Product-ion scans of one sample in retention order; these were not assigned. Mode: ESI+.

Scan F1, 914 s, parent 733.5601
87.0988=1 | 184.0740=5 | 237.0770=1 | 365.1438=1 | 461.3678=2 | 500.9004=3 | 670.0463=1 | 702.1470=1 | 724.3854=2 | 725.3395=4 | 725.4218=1 | 733.5577=100

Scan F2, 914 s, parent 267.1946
57.0676=55 | 98.9813=22 | 109.0642=28 | 109.0964=2 | 130.9455=55 | 133.1034=43 | 136.9341=18 | 137.0818=36 | 193.0877=59 | 193.1156=8 | 193.1395=3 | 195.0720=8 | 202.7964=9 | 204.9299=5 | 224.1345=35 | 224.1605=6 | 231.2072=9 | 235.0114=72 | 235.0806=3 | 249.1717=29 | 267.1964=100

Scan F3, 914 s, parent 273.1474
84.0902=6 | 85.0634=100 | 109.0965=30 | 135.0810=59 | 183.0835=2 | 209.1015=58 | 211.9735=3 | 212.9720=25 | 213.0286=15 | 214.9182=22 | 255.0084=16 | 273.1439=22

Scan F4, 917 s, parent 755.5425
86.0977=2 | 122.1059=2 | 365.1327=2 | 365.4319=1 | 387.0529=1 | 628.4260=1 | 658.5015=2 | 665.2334=1 | 696.4590=1 | 732.2712=1 | 732.8090=1 | 733.3264=1 | 750.7290=1 | 752.4331=4 | 755.5405=100

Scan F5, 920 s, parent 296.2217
59.9327=5 | 107.0444=7 | 113.0966=59 | 121.0647=4 | 122.9746=6 | 142.0692=44 | 185.1049=9 | 193.1590=31 | 215.1820=32 | 215.9227=36 | 227.9589=32 | 231.9797=100 | 237.1846=8 | 249.0249=38

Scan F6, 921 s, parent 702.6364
59.0684=2 | 91.0538=5 | 240.2694=4 | 241.2728=6 | 332.3331=100 | 333.3354=97 | 334.3394=18 | 335.3410=7

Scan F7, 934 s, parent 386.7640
83.0860=3 | 85.1025=3 | 86.0959=8 | 88.9514=4 | 95.0845=2 | 163.0163=5 | 165.0931=2 | 239.2358=4 | 295.1960=100 | 296.1947=7 | 343.2307=2 | 351.1592=2 | 354.1464=3

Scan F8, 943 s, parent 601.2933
67.0526=3 | 69.0702=4 | 83.0866=3 | 85.1003=6 | 87.0466=4 | 89.0609=3 | 121.0989=3 | 122.0720=4 | 131.0435=4 | 147.1158=5 | 193.0465=3 | 261.1106=4 | 284.1017=3 | 289.1546=15 | 289.2146=4 | 301.1409=8 | 325.1212=2 | 335.1261=100 | 399.0988=3 | 427.2661=3 | 546.2947=3 | 594.9545=3

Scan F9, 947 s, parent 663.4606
57.0690=8 | 73.0621=7 | 91.0513=4 | 92.0593=3 | 103.0757=3 | 125.0205=3 | 127.1098=4 | 135.0868=4 | 204.1101=7 | 273.1491=4 | 303.2081=4 | 307.1626=4 | 339.2467=5 | 383.1453=3 | 439.2052=5 | 495.2663=48 | 497.3789=7 | 551.3317=100 | 552.3310=11 | 607.3935=54 | 633.5007=7 | 652.1278=6

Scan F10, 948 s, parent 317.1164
71.0862=49 | 82.9801=80 | 99.0779=95 | 109.1006=100 | 175.7916=9 | 179.1881=22 | 225.1181=13 | 271.1611=47 | 285.0103=38 | 285.0396=7 | 285.0983=61 | 294.0975=100 | 294.1233=32 | 317.1198=48

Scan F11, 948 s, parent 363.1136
89.0585=4 | 204.9836=4 | 217.0538=57 | 232.9762=6 | 235.0630=5 | 261.0092=4 | 261.0446=100 | 262.0474=5 | 305.2026=6 | 339.0190=8 | 363.1135=11

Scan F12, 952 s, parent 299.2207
57.0727=2 | 73.0628=3 | 81.0701=6 | 99.0805=10 | 119.9653=7 | 124.9957=11 | 145.0998=1 | 155.9358=2 | 177.1664=11 | 184.0703=5 | 184.0949=1 | 187.1451=4 | 199.1473=5 | 204.8938=6 | 204.9191=1 | 234.9368=3 | 253.1704=3 | 253.1934=9 | 253.2689=1 | 263.2676=5 | 267.0849=3 | 299.2198=100

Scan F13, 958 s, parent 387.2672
56.9634=3 | 57.0694=3 | 84.9599=2 | 86.0966=22 | 113.0968=3 | 222.0229=2 | 254.7314=2 | 259.1396=3 | 282.9276=3 | 283.2602=2 | 295.1962=100 | 296.2004=23 | 313.0929=3 | 323.1466=2 | 387.2729=25

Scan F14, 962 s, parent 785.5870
140.0649=2 | 146.9783=2 | 177.1086=3 | 184.0767=3 | 454.7946=1 | 456.6760=1 | 525.3790=1 | 602.5132=2 | 738.3246=2 | 752.8245=1 | 753.0425=1 | 755.8316=2 | 757.5391=1 | 761.9994=1 | 762.1172=2 | 768.3954=1 | 773.9609=6 | 774.0989=5 | 775.3561=1 | 785.5892=100

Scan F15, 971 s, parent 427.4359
85.0669=3 | 127.0935=3 | 241.1511=2 | 287.1826=2 | 328.9417=2 | 339.3453=17 | 339.3985=1 | 352.0827=2 | 353.3230=2 | 379.0036=1 | 395.4073=13 | 395.4489=1 | 395.7465=2 | 396.0247=3 | 396.2719=1 | 396.4062=1 | 409.3856=1 | 411.7596=2 | 412.7700=1 | 427.4360=100

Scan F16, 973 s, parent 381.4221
279.2139=1 | 303.2272=1 | 333.0498=11 | 348.9203=1 | 349.1295=1 | 349.3123=4 | 362.8063=2 | 364.1295=1 | 364.7564=3 | 365.2572=2 | 365.7570=2 | 366.3477=1 | 371.7659=3 | 373.2226=1 | 381.4218=100

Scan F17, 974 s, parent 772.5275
71.0723=11 | 101.1039=7 | 108.0837=21 | 162.9564=29 | 173.1005=11 | 184.0756=74 | 288.9180=7 | 337.2715=10 | 459.2515=8 | 461.1969=8 | 476.3199=9 | 478.3313=13 | 489.2361=9 | 623.3206=8 | 668.0822=17 | 713.4503=100 | 729.4760=15 | 729.5025=13 | 734.5640=8 | 736.3896=14 | 739.8823=8 | 772.5249=70

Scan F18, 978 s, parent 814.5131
229.0724=1 | 335.1259=1 | 368.1635=2 | 620.7139=1 | 755.5182=1 | 756.5541=4 | 757.2430=1 | 767.4420=1 | 782.4514=2 | 782.7445=1 | 797.5370=2 | 814.5104=100

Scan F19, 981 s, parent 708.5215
86.0963=5 | 87.0452=9 | 133.0874=16 | 163.0775=9 | 184.0744=100 | 185.0761=37 | 250.1853=4 | 333.1598=4 | 439.1989=8 | 453.4746=7 | 478.3292=7 | 495.2664=10 | 498.3501=4 | 500.3080=7 | 551.3337=23 | 552.3261=8 | 566.2284=5 | 607.3922=53 | 663.4576=37 | 663.5314=9 | 664.4518=6 | 697.0065=14

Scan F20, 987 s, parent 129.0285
56.9408=23 | 68.9814=7 | 76.9970=11 | 79.0133=9 | 81.0028=5 | 84.9568=14 | 85.0146=9 | 86.9934=6 | 92.9820=7 | 97.0043=100 | 109.0280=25 | 115.0138=15

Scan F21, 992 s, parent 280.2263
67.0562=77 | 67.0801=8 | 90.9770=100 | 91.0049=6 | 149.0232=89 | 164.9318=32 | 177.1680=30 | 181.1101=31

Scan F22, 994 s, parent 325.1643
130.0887=9 | 130.1119=2 | 188.9802=5 | 207.0306=5 | 293.1940=8 | 297.1783=4 | 325.1649=100

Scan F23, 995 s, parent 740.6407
57.0710=3 | 71.0840=2 | 92.0565=3 | 99.1155=2 | 203.1800=6 | 262.9947=2 | 270.3160=100 | 271.3152=3 | 277.2166=4 | 313.2762=10 | 471.3299=2 | 478.3256=2 | 480.3333=2 | 544.8924=3 | 557.4782=2 | 599.5076=11 | 600.5056=3 | 640.2646=3 | 681.4825=11 | 740.6420=9

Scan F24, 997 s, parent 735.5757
184.0744=100 | 185.0787=15 | 735.5772=12

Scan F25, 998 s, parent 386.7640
71.0865=5 | 86.0964=12 | 99.0585=3 | 109.1014=3 | 110.1023=3 | 111.1166=3 | 124.9979=5 | 133.0636=4 | 143.1112=6 | 149.0350=4 | 181.0237=4 | 184.0688=4 | 199.0822=3 | 258.1343=4 | 294.1794=8 | 295.1948=100 | 296.1969=17 | 323.0707=3 | 323.2402=3 | 324.3273=5 | 325.3308=17 | 341.3527=7

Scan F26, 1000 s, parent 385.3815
69.0696=3 | 80.0576=5 | 85.0895=5 | 86.0958=8 | 98.9832=5 | 101.0406=5 | 111.1174=5 | 117.0369=3 | 151.1458=3 | 184.0754=3 | 189.1656=3 | 248.1631=5 | 265.1760=3 | 293.1790=45 | 295.1944=12 | 322.2763=2 | 324.3271=100 | 325.3320=9 | 339.8280=2 | 385.3859=8

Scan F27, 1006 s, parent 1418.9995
410.9780=1 | 756.5519=24 | 756.6119=3 | 756.6605=2 | 756.7642=1 | 757.2327=1 | 757.4760=1 | 757.5073=1 | 757.5769=2 | 757.6245=1 | 757.8699=1 | 758.0002=1 | 793.9387=1 | 802.1766=1 | 825.5413=1 | 1198.8210=4 | 1397.1161=1 | 1399.5884=1 | 1403.1843=3 | 1418.9971=100

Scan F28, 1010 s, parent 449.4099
57.0681=10 | 83.0834=9 | 121.1052=5 | 177.1088=10 | 210.9679=6 | 236.1995=100 | 248.8787=6 | 259.1003=7 | 302.8888=6 | 313.8609=5 | 315.1612=7 | 321.2061=8 | 326.0476=6 | 330.0015=10 | 349.1756=13 | 385.2484=7 | 413.2722=4 | 415.1377=5 | 417.0236=6 | 417.1938=6 | 426.7375=8 | 432.4026=6

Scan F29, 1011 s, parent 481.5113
57.0703=2 | 71.0840=2 | 84.9578=2 | 151.0182=2 | 186.2220=12 | 187.2247=1 | 214.2506=1 | 223.0582=1 | 223.7709=1 | 238.0954=1 | 241.0321=1 | 242.2856=2 | 270.3187=9 | 282.0508=1 | 327.8404=1 | 337.1616=1 | 341.3005=1 | 366.2958=1 | 413.1817=1 | 481.5117=100

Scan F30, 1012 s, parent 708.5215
103.0748=4 | 153.0492=5 | 184.0741=96 | 185.0730=13 | 268.9989=3 | 281.0988=8 | 284.1549=12 | 426.4510=7 | 435.3496=6 | 450.4337=4 | 454.2834=4 | 481.5131=6 | 495.2641=33 | 546.3069=7 | 551.3305=28 | 551.5110=5 | 552.3298=8 | 578.1406=10 | 607.3940=100 | 608.3939=8 | 663.4536=69 | 664.4545=8

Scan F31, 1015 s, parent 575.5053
57.0684=3 | 278.8905=1 | 446.2758=1 | 482.2304=4 | 482.2770=1 | 541.0668=1 | 541.5792=1 | 541.7792=2 | 544.1568=1 | 559.8324=3 | 560.3647=3 | 575.5043=100

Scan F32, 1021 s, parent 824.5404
638.0717=1 | 674.4030=3 | 756.5536=11 | 759.9133=1 | 793.5274=1 | 820.7758=1 | 824.5406=100

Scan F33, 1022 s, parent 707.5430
119.9946=1 | 184.0783=4 | 185.0732=1 | 307.2713=1 | 339.1810=1 | 663.4750=2 | 676.6708=2 | 707.5442=100

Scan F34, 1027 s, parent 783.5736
86.0945=7 | 95.0860=2 | 104.1040=6 | 124.9978=2 | 146.9805=11 | 184.0736=100 | 185.0776=15 | 206.0562=4 | 265.2540=3 | 447.4306=4 | 578.5176=4 | 599.5046=2 | 600.5073=15 | 724.4964=12 | 725.5032=2 | 783.5739=35

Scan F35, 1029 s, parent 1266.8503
500.3467=1 | 608.1398=1 | 781.5550=1 | 781.6110=1 | 781.7657=1 | 782.5663=27 | 782.7761=2 | 783.5450=1 | 783.6224=1 | 784.2064=1 | 1216.7053=1 | 1251.7355=2 | 1266.8470=100

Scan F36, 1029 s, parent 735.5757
184.0737=100 | 185.0768=11 | 735.5740=12

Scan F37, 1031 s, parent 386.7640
55.0550=6 | 72.0867=3 | 83.0866=3 | 86.0976=4 | 97.0459=3 | 104.1067=2 | 109.1011=2 | 114.0911=3 | 129.0404=3 | 139.0782=3 | 165.1609=2 | 181.0216=3 | 293.1792=6 | 294.1806=5 | 295.1943=100 | 296.1988=12

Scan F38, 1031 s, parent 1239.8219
128.8580=2 | 483.8455=1 | 754.5211=5 | 754.6105=5 | 755.5410=6 | 755.6270=1 | 756.1620=1 | 756.5559=22 | 760.4705=1 | 794.5090=1 | 999.0643=2 | 1064.1099=1 | 1086.4905=2 | 1201.9978=2 | 1212.8293=1 | 1219.8347=1 | 1230.2952=1 | 1230.7800=3 | 1234.3820=1 | 1237.8538=7 | 1239.8224=100

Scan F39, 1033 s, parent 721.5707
56.0483=1 | 126.0923=1 | 184.0739=12 | 549.4943=1 | 659.4254=3 | 703.0550=2 | 703.5224=3 | 706.7793=4 | 719.6627=3 | 721.5706=100

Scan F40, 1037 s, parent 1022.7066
756.5509=12 | 757.5594=1 | 976.7550=1 | 990.3212=1 | 1022.7064=100

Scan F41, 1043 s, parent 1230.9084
57.0329=4 | 86.0954=6 | 124.9982=2 | 184.0735=100 | 185.0792=20 | 204.0894=4 | 361.2672=3 | 478.3323=3 | 479.3362=2 | 496.3422=32 | 497.3485=11 | 511.3623=2 | 734.5712=35 | 735.5703=47 | 735.6460=4 | 736.5728=4 | 748.5795=4 | 758.5654=5 | 1230.9065=49

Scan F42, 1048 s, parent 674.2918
57.0337=27 | 177.1096=9 | 212.0907=30 | 269.2874=6 | 282.1025=14 | 311.1172=13 | 333.2739=6 | 364.2638=9 | 369.2629=12 | 370.2639=6 | 435.2143=7 | 471.2592=6 | 478.3221=26 | 489.1314=10 | 491.3053=11 | 533.2643=11 | 539.7764=8 | 551.3538=10 | 560.9042=9 | 615.2891=12 | 623.0187=8 | 674.2906=100

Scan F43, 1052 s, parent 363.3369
71.0830=1 | 89.0588=25 | 89.1080=1 | 126.1391=1 | 133.0831=1 | 155.0191=8 | 254.9260=10 | 254.9727=1 | 298.8799=1 | 342.9219=5 | 363.3367=100

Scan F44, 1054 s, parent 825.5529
59.0493=10 | 89.0586=7 | 146.9818=12 | 160.1167=8 | 285.9803=12 | 302.0788=8 | 461.4072=7 | 478.3192=7 | 484.5158=9 | 504.3366=13 | 507.3229=12 | 551.4990=10 | 574.4953=15 | 577.5215=7 | 597.4811=7 | 622.4901=12 | 698.4896=20 | 699.5090=5 | 723.4406=6 | 756.5496=19 | 757.5538=40 | 825.5538=100

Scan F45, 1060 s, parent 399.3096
86.0967=4 | 109.0983=1 | 124.9992=2 | 129.0411=2 | 217.1013=1 | 269.2297=1 | 295.1907=3 | 296.3008=1 | 307.2462=1 | 309.1816=2 | 319.1967=6 | 320.1959=6 | 320.8810=1 | 321.2105=16 | 322.2087=1 | 349.1931=1 | 399.3091=100

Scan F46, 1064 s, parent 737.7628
57.0702=2 | 130.1571=3 | 184.0735=64 | 185.0773=17 | 186.0790=26 | 186.2203=2 | 187.0816=2 | 369.3856=100 | 370.3867=12

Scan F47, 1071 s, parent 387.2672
282.2657=2 | 295.1967=23 | 297.1984=3 | 313.2892=2 | 323.2271=1 | 355.2531=4 | 369.1359=4 | 370.7753=3 | 387.2671=100

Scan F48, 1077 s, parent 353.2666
71.0838=20 | 81.0678=11 | 84.9592=14 | 84.9721=4 | 97.0624=24 | 184.8655=12 | 195.1014=13 | 206.8886=8 | 209.1694=4 | 232.0905=9 | 247.9261=12 | 254.9310=3 | 285.8881=12 | 285.9325=11 | 287.9335=5 | 290.1291=8 | 307.2444=7 | 321.2130=97 | 334.9452=13 | 339.1504=10 | 347.3708=3 | 353.2707=100

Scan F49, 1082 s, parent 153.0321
59.0064=7 | 60.9870=24 | 65.0397=16 | 88.9545=100 | 90.9941=49 | 93.0318=20 | 103.0137=19 | 104.9600=10 | 105.0096=64 | 106.9911=9 | 107.0103=13 | 107.0900=15 | 120.9532=8 | 121.0037=26 | 121.0440=43 | 121.0781=2 | 135.0234=4

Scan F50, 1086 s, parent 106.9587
59.0069=17 | 66.0454=6 | 68.9808=3 | 74.9314=100 | 74.9704=2 | 75.0022=63 | 77.0181=13 | 80.9646=4 | 90.9961=6

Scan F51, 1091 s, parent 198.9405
69.0703=22 | 84.9602=100 | 88.9534=19 | 100.9689=9 | 105.0056=12 | 120.9560=22 | 120.9864=8 | 123.1210=8 | 124.9412=16 | 131.0013=7 | 134.9433=14 | 135.0178=6 | 137.0358=10 | 138.9649=11 | 150.9642=20 | 151.0021=10 | 154.9168=11 | 154.9484=9 | 166.9394=11 | 168.9825=13 | 178.9095=6 | 180.9737=8

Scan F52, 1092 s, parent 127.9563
51.9405=46 | 52.9471=23 | 55.9474=56 | 59.0299=33 | 68.9432=15 | 69.9513=20 | 70.9824=20 | 79.0162=19 | 81.9516=61 | 82.0135=29 | 84.9585=100 | 94.9534=50 | 96.9366=61 | 96.9605=5 | 97.0028=77 | 97.0404=4 | 97.9947=47 | 98.0225=3 | 99.9317=41 | 104.9666=14

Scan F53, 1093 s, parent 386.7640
86.0952=14 | 130.1632=4 | 162.9453=5 | 163.0148=5 | 166.0658=2 | 188.9136=3 | 191.1410=3 | 294.1907=8 | 295.1956=100 | 296.1947=17 | 304.9736=2 | 308.2465=7 | 340.8795=3 | 355.1477=2 | 368.2196=3

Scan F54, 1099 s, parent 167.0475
56.9650=9 | 58.9425=34 | 74.9981=7 | 76.9946=9 | 84.9593=30 | 86.9372=6 | 88.9530=100 | 90.9689=7 | 102.9330=16 | 102.9952=7 | 104.9485=31 | 105.0096=45 | 106.9736=29 | 113.9780=5 | 116.9321=23 | 120.9533=5 | 123.0713=7 | 130.9068=4 | 132.9419=5 | 135.0193=45 | 137.0364=19 | 148.9416=5

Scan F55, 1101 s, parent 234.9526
59.0625=12 | 84.9595=36 | 88.9491=11 | 111.0107=9 | 144.9822=14 | 158.9730=12 | 160.9475=9 | 163.8230=8 | 163.8768=12 | 170.9374=22 | 172.9355=9 | 173.9497=13 | 182.9830=11 | 182.9975=6 | 184.9457=6 | 190.9409=14 | 192.9171=12 | 199.1499=17 | 202.9615=28 | 203.0404=6 | 212.1417=12 | 216.9449=100

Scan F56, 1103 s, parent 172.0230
57.0676=2 | 111.0123=4 | 121.9541=4 | 139.9600=1 | 143.9636=4 | 153.8363=2 | 154.0336=5 | 154.9740=4 | 172.0240=100

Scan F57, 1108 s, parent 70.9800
56.9656=11 | 70.9804=100

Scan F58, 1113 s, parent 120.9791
56.9425=4 | 72.9393=4 | 81.9480=4 | 84.9605=5 | 88.9532=100 | 89.0163=5 | 91.0325=4 | 92.9011=5 | 93.0131=20 | 102.9791=2 | 103.0063=4 | 103.0380=5 | 113.9463=3 | 120.9790=34

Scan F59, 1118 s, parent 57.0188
53.0398=72 | 55.0541=100

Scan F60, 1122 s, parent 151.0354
55.9345=9 | 58.9598=7 | 68.9840=11 | 73.0034=20 | 75.0024=22 | 80.9810=13 | 84.9587=8 | 86.9583=34 | 87.9587=7 | 88.9729=7 | 88.9993=18 | 102.9501=13 | 102.9700=8 | 103.0149=100 | 118.9201=7 | 118.9602=10 | 119.0108=14 | 119.0587=12 | 121.0062=8 | 122.9870=10 | 133.0246=44 | 134.0256=13

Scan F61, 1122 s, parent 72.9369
51.5747=2 | 55.0549=64 | 55.0796=3 | 55.9340=9 | 72.9377=100

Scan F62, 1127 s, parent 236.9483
84.9624=7 | 126.9488=6 | 146.9663=5 | 190.9431=2 | 200.9193=3 | 203.8279=1 | 204.8873=32 | 204.9715=6 | 204.9961=1 | 205.0388=2 | 205.0604=3 | 206.2395=1 | 218.9104=8 | 218.9361=11 | 218.9755=4 | 219.0138=14 | 219.0419=7 | 220.9185=16 | 220.9502=2 | 220.9870=1 | 222.1043=1 | 236.9477=100

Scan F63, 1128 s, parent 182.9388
69.9248=4 | 114.9813=1 | 118.9614=7 | 133.0236=4 | 136.9332=45 | 146.9852=9 | 150.9344=5 | 150.9639=3 | 151.0152=5 | 154.9999=10 | 155.1167=2 | 164.9301=8 | 164.9688=14 | 165.0514=32 | 165.9019=2 | 173.9549=12 | 182.9383=100

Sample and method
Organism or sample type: Mus musculus
Mass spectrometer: 6545 Q-TOF LC/MS
Sample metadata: latitude and longitude as deposited: 40.00 N, 83.02 W; treatment: ARDS, engineered EVs (IL10); extract: chloroform-methanol-water (1:3:1); material: bronchoalveolar lavage fluid; health: ARDS
Study: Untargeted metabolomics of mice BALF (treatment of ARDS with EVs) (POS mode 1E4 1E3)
